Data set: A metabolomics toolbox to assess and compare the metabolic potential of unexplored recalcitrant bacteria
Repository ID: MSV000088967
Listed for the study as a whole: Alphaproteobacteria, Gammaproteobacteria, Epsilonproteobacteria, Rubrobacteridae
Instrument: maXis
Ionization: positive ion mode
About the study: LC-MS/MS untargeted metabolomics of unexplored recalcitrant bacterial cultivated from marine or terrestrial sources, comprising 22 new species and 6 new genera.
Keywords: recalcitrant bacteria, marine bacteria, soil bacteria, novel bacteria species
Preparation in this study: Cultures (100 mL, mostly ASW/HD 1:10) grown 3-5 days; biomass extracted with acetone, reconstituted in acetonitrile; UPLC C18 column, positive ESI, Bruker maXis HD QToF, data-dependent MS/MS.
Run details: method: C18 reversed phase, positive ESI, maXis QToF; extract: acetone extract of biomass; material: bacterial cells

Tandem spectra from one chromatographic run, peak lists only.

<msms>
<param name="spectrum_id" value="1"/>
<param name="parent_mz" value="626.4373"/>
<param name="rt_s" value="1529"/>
<m_z>309.2801 310.2830 626.4368</m_z>
<rel_int>3 1 100</rel_int>
</msms>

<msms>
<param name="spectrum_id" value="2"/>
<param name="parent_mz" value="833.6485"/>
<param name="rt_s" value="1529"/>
<m_z>626.4371 626.9371 833.6469</m_z>
<rel_int>1 1 100</rel_int>
</msms>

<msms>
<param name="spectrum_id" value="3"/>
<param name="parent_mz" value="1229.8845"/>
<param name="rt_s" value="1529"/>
<m_z>903.6027 947.6299 948.6323 949.6342 1019.6498 1159.8450 1229.8851</m_z>
<rel_int>1 9 5 1 1 1 100</rel_int>
</msms>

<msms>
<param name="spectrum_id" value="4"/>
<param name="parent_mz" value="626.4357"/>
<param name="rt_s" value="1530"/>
<m_z>309.2798 310.2824 626.4366</m_z>
<rel_int>3 1 100</rel_int>
</msms>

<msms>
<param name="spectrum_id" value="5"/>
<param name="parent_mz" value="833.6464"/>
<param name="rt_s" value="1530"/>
<m_z>626.4387 626.9376 833.6481</m_z>
<rel_int>1 1 100</rel_int>
</msms>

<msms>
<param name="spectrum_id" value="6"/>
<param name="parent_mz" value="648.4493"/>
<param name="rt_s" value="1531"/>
<m_z>309.2794 310.2830 613.4295 613.9318 614.4340 648.4504</m_z>
<rel_int>4 2 2 1 1 100</rel_int>
</msms>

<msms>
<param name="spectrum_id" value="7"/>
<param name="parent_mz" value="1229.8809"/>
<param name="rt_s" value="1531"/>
<m_z>903.6036 947.6284 948.6304 949.6346 1019.6504 1229.8845</m_z>
<rel_int>1 7 3 1 1 100</rel_int>
</msms>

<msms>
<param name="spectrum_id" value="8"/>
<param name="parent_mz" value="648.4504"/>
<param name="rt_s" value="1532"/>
<m_z>309.2801 310.2843 613.4302 613.9332 648.4509</m_z>
<rel_int>5 2 1 1 100</rel_int>
</msms>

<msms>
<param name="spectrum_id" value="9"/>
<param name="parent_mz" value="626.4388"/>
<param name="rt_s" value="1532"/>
<m_z>309.2805 310.2843 626.4377</m_z>
<rel_int>3 1 100</rel_int>
</msms>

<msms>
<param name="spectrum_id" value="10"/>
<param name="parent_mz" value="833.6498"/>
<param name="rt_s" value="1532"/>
<m_z>626.4357 626.9379 648.4502 833.6486</m_z>
<rel_int>1 1 1 100</rel_int>
</msms>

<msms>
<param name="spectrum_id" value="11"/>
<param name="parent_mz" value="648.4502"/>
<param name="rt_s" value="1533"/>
<m_z>309.2800 310.2837 648.4504</m_z>
<rel_int>6 2 100</rel_int>
</msms>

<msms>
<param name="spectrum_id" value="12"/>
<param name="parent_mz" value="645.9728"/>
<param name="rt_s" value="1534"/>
<m_z>69.0701 83.0858 265.2534 309.2798 310.2827 613.4282</m_z>
<rel_int>4 4 6 100 21 5</rel_int>
</msms>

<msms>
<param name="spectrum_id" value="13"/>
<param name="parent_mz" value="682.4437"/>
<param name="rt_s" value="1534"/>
<m_z>613.4288 648.4495 648.9510 649.4529 649.9537</m_z>
<rel_int>5 100 73 32 8</rel_int>
</msms>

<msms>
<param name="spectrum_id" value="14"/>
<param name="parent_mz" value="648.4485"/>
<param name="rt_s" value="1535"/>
<m_z>309.2799 310.2832 648.4499</m_z>
<rel_int>7 2 100</rel_int>
</msms>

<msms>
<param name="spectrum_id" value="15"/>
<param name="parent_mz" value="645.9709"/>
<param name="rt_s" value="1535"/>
<m_z>81.0702 265.2532 309.2796 310.2828</m_z>
<rel_int>4 7 100 22</rel_int>
</msms>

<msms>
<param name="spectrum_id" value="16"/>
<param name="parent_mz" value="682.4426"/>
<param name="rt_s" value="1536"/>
<m_z>648.4509 648.9520 649.4543 649.9556</m_z>
<rel_int>100 78 30 11</rel_int>
</msms>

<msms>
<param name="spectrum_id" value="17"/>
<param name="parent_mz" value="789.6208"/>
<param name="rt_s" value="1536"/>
<m_z>635.4450 635.9431 648.4508 648.9521 649.4518 789.6225</m_z>
<rel_int>2 2 3 3 1 100</rel_int>
</msms>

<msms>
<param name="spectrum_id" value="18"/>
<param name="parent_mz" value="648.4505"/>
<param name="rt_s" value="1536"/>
<m_z>265.2539 309.2802 310.2833 648.4500</m_z>
<rel_int>1 8 2 100</rel_int>
</msms>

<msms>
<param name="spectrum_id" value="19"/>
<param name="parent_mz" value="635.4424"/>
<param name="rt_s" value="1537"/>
<m_z>283.2640 284.2669 309.2796 310.2825 633.4542 635.4426</m_z>
<rel_int>3 1 7 1 1 100</rel_int>
</msms>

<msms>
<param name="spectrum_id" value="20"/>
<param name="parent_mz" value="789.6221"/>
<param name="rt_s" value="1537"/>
<m_z>635.4434 635.9424 648.4498 648.9509 649.4567 789.6220</m_z>
<rel_int>1 1 2 2 1 100</rel_int>
</msms>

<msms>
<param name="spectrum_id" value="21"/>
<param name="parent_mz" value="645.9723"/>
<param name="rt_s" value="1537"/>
<m_z>265.2530 309.2798 310.2828</m_z>
<rel_int>6 100 24</rel_int>
</msms>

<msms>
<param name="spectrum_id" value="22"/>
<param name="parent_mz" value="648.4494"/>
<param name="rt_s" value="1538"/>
<m_z>265.2537 309.2800 310.2836 648.4508</m_z>
<rel_int>1 8 2 100</rel_int>
</msms>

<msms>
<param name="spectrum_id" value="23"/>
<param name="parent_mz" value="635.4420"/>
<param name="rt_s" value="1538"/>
<m_z>283.2645 284.2683 309.2805 310.2831 633.4553 635.4428</m_z>
<rel_int>3 1 5 1 1 100</rel_int>
</msms>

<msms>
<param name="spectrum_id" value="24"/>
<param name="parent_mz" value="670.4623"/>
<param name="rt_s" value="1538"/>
<m_z>309.2799 310.2829 635.4420 635.9439 636.4451 670.4633</m_z>
<rel_int>7 2 5 4 2 100</rel_int>
</msms>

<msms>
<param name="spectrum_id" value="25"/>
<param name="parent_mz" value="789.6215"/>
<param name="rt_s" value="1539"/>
<m_z>635.4438 635.9447 648.4507 648.9537 649.4543 670.4644 670.9644 789.6225</m_z>
<rel_int>1 1 2 1 1 1 1 100</rel_int>
</msms>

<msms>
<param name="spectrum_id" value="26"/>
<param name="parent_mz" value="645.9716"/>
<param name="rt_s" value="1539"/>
<m_z>81.0704 95.0861 265.2535 309.2797 310.2832</m_z>
<rel_int>4 4 7 100 22</rel_int>
</msms>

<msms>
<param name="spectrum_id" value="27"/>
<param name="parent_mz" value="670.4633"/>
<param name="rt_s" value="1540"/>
<m_z>309.2804 310.2836 635.4435 635.9443 636.4466 670.4637</m_z>
<rel_int>9 3 2 2 1 100</rel_int>
</msms>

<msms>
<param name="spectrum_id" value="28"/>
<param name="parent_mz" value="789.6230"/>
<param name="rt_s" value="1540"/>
<m_z>635.4415 635.9424 648.4490 648.9506 649.4528 670.4644 670.9651 671.4617 789.6219</m_z>
<rel_int>1 1 2 1 1 2 2 1 100</rel_int>
</msms>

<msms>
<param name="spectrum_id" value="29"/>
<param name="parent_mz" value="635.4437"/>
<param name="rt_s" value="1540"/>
<m_z>226.9526 283.2646 284.2689 309.2799 310.2829 633.4559 635.4434</m_z>
<rel_int>1 2 1 5 1 1 100</rel_int>
</msms>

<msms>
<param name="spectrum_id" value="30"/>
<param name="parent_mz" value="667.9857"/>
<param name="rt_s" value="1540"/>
<m_z>265.2532 309.2798 310.2831 635.4417 635.9427 636.4449</m_z>
<rel_int>4 100 23 13 10 4</rel_int>
</msms>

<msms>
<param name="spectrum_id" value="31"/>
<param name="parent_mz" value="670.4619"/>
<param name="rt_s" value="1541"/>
<m_z>309.2799 310.2834 635.4424 635.9431 670.4630</m_z>
<rel_int>10 3 1 1 100</rel_int>
</msms>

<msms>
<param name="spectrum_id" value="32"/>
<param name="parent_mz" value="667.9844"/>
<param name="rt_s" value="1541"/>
<m_z>69.0699 265.2532 309.2796 310.2832 635.4424 635.9438</m_z>
<rel_int>4 4 100 23 7 5</rel_int>
</msms>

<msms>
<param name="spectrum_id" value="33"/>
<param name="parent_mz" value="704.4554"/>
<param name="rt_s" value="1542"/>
<m_z>635.4422 670.4627 670.9644 671.4662 671.9678</m_z>
<rel_int>5 100 77 31 11</rel_int>
</msms>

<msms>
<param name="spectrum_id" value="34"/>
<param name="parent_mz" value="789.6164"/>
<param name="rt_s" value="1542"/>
<m_z>635.4406 635.9448 648.4517 648.9525 657.4548 670.4648 670.9660 671.4683 671.9723 789.6230</m_z>
<rel_int>1 1 1 1 1 9 6 2 1 100</rel_int>
</msms>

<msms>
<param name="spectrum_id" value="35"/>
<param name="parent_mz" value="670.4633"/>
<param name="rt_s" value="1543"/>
<m_z>265.2540 309.2805 310.2841 635.4431 670.4644</m_z>
<rel_int>1 13 4 1 100</rel_int>
</msms>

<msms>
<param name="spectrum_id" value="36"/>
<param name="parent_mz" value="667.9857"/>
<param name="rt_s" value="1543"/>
<m_z>265.2537 309.2801 310.2835</m_z>
<rel_int>5 100 23</rel_int>
</msms>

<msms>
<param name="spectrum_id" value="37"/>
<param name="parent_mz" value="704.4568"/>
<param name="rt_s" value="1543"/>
<m_z>670.4642 670.9658 671.4678 671.9689</m_z>
<rel_int>100 79 34 12</rel_int>
</msms>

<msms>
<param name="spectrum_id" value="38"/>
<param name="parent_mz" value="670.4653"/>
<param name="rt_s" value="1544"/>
<m_z>265.2543 309.2804 310.2839 311.2868 670.4642</m_z>
<rel_int>1 13 4 1 100</rel_int>
</msms>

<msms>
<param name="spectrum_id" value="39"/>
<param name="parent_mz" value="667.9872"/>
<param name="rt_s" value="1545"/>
<m_z>265.2538 309.2801 310.2836</m_z>
<rel_int>5 100 23</rel_int>
</msms>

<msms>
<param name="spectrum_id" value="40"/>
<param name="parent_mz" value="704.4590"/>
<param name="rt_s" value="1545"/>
<m_z>670.4642 670.9662 671.4675 671.9685</m_z>
<rel_int>100 80 33 12</rel_int>
</msms>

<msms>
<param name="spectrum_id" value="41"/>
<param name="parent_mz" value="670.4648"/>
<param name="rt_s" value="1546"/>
<m_z>69.0702 95.0859 265.2542 309.2803 310.2837 311.2868 670.4644</m_z>
<rel_int>1 1 1 15 4 1 100</rel_int>
</msms>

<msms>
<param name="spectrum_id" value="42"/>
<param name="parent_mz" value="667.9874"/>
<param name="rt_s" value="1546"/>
<m_z>69.0705 265.2538 309.2799 310.2835</m_z>
<rel_int>4 4 100 23</rel_int>
</msms>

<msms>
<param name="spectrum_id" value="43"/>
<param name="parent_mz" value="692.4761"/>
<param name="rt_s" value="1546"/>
<m_z>309.2802 310.2834 657.4565 657.9586 658.4605 658.9615 690.0016 690.4977 692.4774</m_z>
<rel_int>8 2 24 17 8 2 1 2 100</rel_int>
</msms>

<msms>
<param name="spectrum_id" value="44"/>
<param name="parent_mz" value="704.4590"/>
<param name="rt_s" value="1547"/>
<m_z>670.4642 670.9656 671.4670 671.9686</m_z>
<rel_int>100 82 34 11</rel_int>
</msms>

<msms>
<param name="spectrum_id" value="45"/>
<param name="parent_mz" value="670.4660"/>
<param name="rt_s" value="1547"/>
<m_z>265.2537 309.2805 310.2839 670.4642</m_z>
<rel_int>1 15 4 100</rel_int>
</msms>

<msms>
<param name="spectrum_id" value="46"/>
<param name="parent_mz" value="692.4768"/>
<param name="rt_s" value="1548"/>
<m_z>309.2800 310.2837 657.4567 657.9578 658.4587 658.9592 690.0018 690.5016 692.4775</m_z>
<rel_int>10 3 9 6 2 1 1 1 100</rel_int>
</msms>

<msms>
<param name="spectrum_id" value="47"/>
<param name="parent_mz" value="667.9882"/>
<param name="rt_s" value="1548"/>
<m_z>265.2539 309.2800 310.2832</m_z>
<rel_int>4 100 22</rel_int>
</msms>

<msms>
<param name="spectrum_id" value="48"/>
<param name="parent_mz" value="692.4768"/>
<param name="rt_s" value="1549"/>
<m_z>309.2805 310.2839 311.2865 657.4553 657.9565 658.4581 692.4766</m_z>
<rel_int>13 3 1 4 3 1 100</rel_int>
</msms>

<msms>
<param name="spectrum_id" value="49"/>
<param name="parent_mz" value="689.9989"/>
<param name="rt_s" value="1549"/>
<m_z>69.0702 83.0860 309.2800 310.2833 657.4555 657.9566 658.4592 690.0009</m_z>
<rel_int>4 4 100 22 13 9 5 6</rel_int>
</msms>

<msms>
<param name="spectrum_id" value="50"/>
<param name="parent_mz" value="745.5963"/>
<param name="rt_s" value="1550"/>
<m_z>657.4573 657.9550 658.4595 670.9638 679.4711 679.9678 692.4765 692.9802 693.4810 693.9799 745.5961</m_z>
<rel_int>2 2 1 1 2 2 9 7 4 1 100</rel_int>
</msms>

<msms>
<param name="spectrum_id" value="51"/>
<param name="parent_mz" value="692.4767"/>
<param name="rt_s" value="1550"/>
<m_z>265.2539 309.2801 310.2834 657.4551 657.9571 692.4771</m_z>
<rel_int>1 17 5 1 1 100</rel_int>
</msms>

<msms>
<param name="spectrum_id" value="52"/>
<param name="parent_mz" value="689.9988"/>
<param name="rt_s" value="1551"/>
<m_z>309.2802 310.2838 657.4565</m_z>
<rel_int>100 23 5</rel_int>
</msms>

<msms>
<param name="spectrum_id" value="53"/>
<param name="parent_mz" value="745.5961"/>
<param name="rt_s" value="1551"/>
<m_z>657.4559 657.9595 679.4689 679.9698 680.4750 692.4774 692.9789 693.4806 693.9844 745.5965</m_z>
<rel_int>1 2 3 2 1 16 13 5 2 100</rel_int>
</msms>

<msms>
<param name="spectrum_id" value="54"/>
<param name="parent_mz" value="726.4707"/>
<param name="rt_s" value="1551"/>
<m_z>692.4774 692.9786 693.4799 693.9811</m_z>
<rel_int>100 78 35 11</rel_int>
</msms>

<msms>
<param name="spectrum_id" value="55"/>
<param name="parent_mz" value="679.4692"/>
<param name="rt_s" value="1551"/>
<m_z>95.0865 283.2644 284.2686 309.2798 310.2830 644.4500 644.9518 648.4517 648.9523 676.9885 677.4804 679.4697</m_z>
<rel_int>1 5 1 8 2 1 1 3 1 1 2 100</rel_int>
</msms>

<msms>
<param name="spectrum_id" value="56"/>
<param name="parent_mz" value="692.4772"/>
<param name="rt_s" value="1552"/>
<m_z>309.2806 310.2841 692.4776</m_z>
<rel_int>20 6 100</rel_int>
</msms>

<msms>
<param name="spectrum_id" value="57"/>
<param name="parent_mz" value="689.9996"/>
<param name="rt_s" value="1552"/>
<m_z>309.2803 310.2836</m_z>
<rel_int>100 23</rel_int>
</msms>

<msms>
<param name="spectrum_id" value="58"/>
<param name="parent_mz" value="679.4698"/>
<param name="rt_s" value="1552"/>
<m_z>95.0861 283.2646 284.2679 309.2804 310.2841 644.4521 648.4509 648.9539 677.4860 679.4700</m_z>
<rel_int>1 5 1 8 2 1 1 1 1 100</rel_int>
</msms>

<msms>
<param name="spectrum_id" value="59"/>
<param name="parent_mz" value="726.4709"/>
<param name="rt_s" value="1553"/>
<m_z>692.4769 692.9786 693.4800 693.9824</m_z>
<rel_int>100 80 34 11</rel_int>
</msms>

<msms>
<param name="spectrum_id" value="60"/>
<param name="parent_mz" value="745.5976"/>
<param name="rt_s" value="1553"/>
<m_z>679.4697 679.9709 680.4703 692.4774 692.9789 693.4800 693.9832 745.5963</m_z>
<rel_int>11 8 3 31 20 10 3 100</rel_int>
</msms>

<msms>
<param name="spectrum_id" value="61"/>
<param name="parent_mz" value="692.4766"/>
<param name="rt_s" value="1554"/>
<m_z>309.2802 310.2836 692.4768</m_z>
<rel_int>25 7 100</rel_int>
</msms>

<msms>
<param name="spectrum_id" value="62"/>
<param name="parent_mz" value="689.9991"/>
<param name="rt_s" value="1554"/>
<m_z>309.2798 310.2833</m_z>
<rel_int>100 23</rel_int>
</msms>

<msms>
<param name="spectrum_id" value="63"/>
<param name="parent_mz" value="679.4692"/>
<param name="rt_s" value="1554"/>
<m_z>283.2643 284.2679 309.2804 310.2837 677.4830 679.4694</m_z>
<rel_int>7 1 8 2 1 100</rel_int>
</msms>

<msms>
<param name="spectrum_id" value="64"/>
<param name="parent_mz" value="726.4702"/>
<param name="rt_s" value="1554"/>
<m_z>692.4772 692.9786 693.4801 693.9818</m_z>
<rel_int>100 84 36 11</rel_int>
</msms>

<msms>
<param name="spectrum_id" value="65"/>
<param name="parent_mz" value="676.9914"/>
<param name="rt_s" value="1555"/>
<m_z>95.0860 283.2643 284.2675 309.2799 310.2839 676.9907</m_z>
<rel_int>6 100 21 86 15 7</rel_int>
</msms>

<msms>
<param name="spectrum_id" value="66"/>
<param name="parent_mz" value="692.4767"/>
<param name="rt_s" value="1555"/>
<m_z>309.2803 310.2838 311.2877 692.4779</m_z>
<rel_int>24 7 1 100</rel_int>
</msms>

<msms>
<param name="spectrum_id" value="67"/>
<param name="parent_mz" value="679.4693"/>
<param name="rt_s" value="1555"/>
<m_z>283.2646 284.2683 309.2802 310.2835 677.4846 679.4688</m_z>
<rel_int>7 2 8 2 1 100</rel_int>
</msms>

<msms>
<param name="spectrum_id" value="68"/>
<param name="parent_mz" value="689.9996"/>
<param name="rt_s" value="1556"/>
<m_z>309.2799 310.2834</m_z>
<rel_int>100 22</rel_int>
</msms>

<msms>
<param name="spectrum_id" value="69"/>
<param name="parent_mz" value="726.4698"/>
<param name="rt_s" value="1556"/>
<m_z>692.4769 692.9786 693.4800 693.9818</m_z>
<rel_int>100 77 35 12</rel_int>
</msms>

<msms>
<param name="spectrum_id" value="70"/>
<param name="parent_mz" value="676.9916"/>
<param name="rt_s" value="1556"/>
<m_z>69.0703 81.0701 83.0859 95.0858 283.2641 284.2672 309.2802 310.2831 676.9905</m_z>
<rel_int>5 5 5 6 100 19 77 18 6</rel_int>
</msms>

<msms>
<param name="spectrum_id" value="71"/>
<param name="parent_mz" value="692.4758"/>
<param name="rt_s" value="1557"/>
<m_z>309.2802 310.2837 692.4765</m_z>
<rel_int>22 6 100</rel_int>
</msms>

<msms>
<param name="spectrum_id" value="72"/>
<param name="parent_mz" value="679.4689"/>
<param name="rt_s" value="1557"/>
<m_z>283.2639 284.2678 309.2801 310.2835 677.4873 679.4684</m_z>
<rel_int>7 2 7 2 1 100</rel_int>
</msms>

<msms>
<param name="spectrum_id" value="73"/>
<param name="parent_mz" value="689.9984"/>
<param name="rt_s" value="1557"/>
<m_z>309.2797 310.2832</m_z>
<rel_int>100 22</rel_int>
</msms>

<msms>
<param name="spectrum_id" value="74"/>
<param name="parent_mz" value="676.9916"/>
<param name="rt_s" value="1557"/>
<m_z>69.0699 95.0859 283.2644 284.2678 309.2800 310.2831 676.9904</m_z>
<rel_int>4 7 100 23 81 15 6</rel_int>
</msms>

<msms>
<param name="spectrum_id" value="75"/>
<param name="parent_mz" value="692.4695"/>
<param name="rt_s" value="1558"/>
<m_z>309.2798 310.2834 692.4764</m_z>
<rel_int>19 5 100</rel_int>
</msms>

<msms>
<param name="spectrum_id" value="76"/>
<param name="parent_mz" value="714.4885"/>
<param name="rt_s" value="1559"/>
<m_z>83.0860 309.2803 310.2840 679.4692 679.9716 680.4731 680.9726 712.0139 712.5144 714.4908</m_z>
<rel_int>1 14 4 9 8 4 1 1 1 100</rel_int>
</msms>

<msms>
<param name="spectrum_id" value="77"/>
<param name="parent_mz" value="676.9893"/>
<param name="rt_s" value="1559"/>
<m_z>69.0701 83.0860 95.0859 283.2639 284.2676 309.2798 310.2835 676.9897</m_z>
<rel_int>4 4 4 100 20 79 18 7</rel_int>
</msms>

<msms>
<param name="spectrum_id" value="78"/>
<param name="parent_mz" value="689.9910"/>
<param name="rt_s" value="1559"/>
<m_z>309.2799 310.2832</m_z>
<rel_int>100 22</rel_int>
</msms>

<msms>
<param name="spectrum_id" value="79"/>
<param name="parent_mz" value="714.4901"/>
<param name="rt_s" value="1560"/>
<m_z>69.0700 309.2802 310.2835 679.4691 679.9714 680.4714 712.0129 712.5161 714.4901</m_z>
<rel_int>1 17 4 4 3 2 1 1 100</rel_int>
</msms>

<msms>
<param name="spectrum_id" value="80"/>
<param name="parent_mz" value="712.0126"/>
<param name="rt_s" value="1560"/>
<m_z>69.0701 309.2798 310.2833 679.4692 679.9708 680.4709 712.0134</m_z>
<rel_int>4 100 23 16 13 5 7</rel_int>
</msms>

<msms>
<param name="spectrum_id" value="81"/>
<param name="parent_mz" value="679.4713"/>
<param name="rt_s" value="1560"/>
<m_z>283.2645 284.2678 309.2802 310.2836 677.4858 679.4693</m_z>
<rel_int>8 2 7 2 1 100</rel_int>
</msms>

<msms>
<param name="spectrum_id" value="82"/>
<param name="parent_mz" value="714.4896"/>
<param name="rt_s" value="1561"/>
<m_z>69.0701 309.2802 310.2837 679.4694 679.9707 714.4901</m_z>
<rel_int>1 21 6 1 1 100</rel_int>
</msms>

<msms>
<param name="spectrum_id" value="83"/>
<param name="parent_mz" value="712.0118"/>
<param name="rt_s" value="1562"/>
<m_z>69.0700 309.2799 310.2832 679.4692 712.0118</m_z>
<rel_int>4 100 23 5 5</rel_int>
</msms>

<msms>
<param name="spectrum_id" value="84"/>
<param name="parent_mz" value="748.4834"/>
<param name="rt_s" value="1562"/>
<m_z>679.4692 679.9710 714.4907 714.9918 715.4930 715.9944</m_z>
<rel_int>6 5 100 83 36 14</rel_int>
</msms>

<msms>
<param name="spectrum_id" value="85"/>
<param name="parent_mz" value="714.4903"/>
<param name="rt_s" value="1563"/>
<m_z>309.2804 310.2838 311.2866 714.4904</m_z>
<rel_int>26 7 1 100</rel_int>
</msms>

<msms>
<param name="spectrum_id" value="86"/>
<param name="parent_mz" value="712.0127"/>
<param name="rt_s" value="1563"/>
<m_z>309.2798 310.2835 712.0115</m_z>
<rel_int>100 23 4</rel_int>
</msms>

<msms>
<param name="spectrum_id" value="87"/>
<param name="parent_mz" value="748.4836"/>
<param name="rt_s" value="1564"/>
<m_z>714.4907 714.9922 715.4945 715.9952</m_z>
<rel_int>100 81 35 13</rel_int>
</msms>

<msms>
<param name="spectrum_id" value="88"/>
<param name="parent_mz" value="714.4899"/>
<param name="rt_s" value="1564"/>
<m_z>69.0700 309.2803 310.2837 714.4902</m_z>
<rel_int>1 29 8 100</rel_int>
</msms>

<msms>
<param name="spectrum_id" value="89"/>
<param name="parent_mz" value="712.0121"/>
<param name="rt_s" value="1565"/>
<m_z>309.2801 310.2835 712.0131</m_z>
<rel_int>100 24 4</rel_int>
</msms>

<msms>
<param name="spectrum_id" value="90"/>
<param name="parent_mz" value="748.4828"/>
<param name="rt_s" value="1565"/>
<m_z>714.4905 714.9919 715.4933 715.9948</m_z>
<rel_int>100 79 37 12</rel_int>
</msms>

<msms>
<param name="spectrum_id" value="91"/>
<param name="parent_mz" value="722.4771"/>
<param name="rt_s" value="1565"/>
<m_z>110.0973 309.2798 310.2837 665.5823 666.5870 692.4768 692.9810 705.5010 720.0078 720.5068 722.4769</m_z>
<rel_int>1 8 2 3 2 7 1 2 1 2 100</rel_int>
</msms>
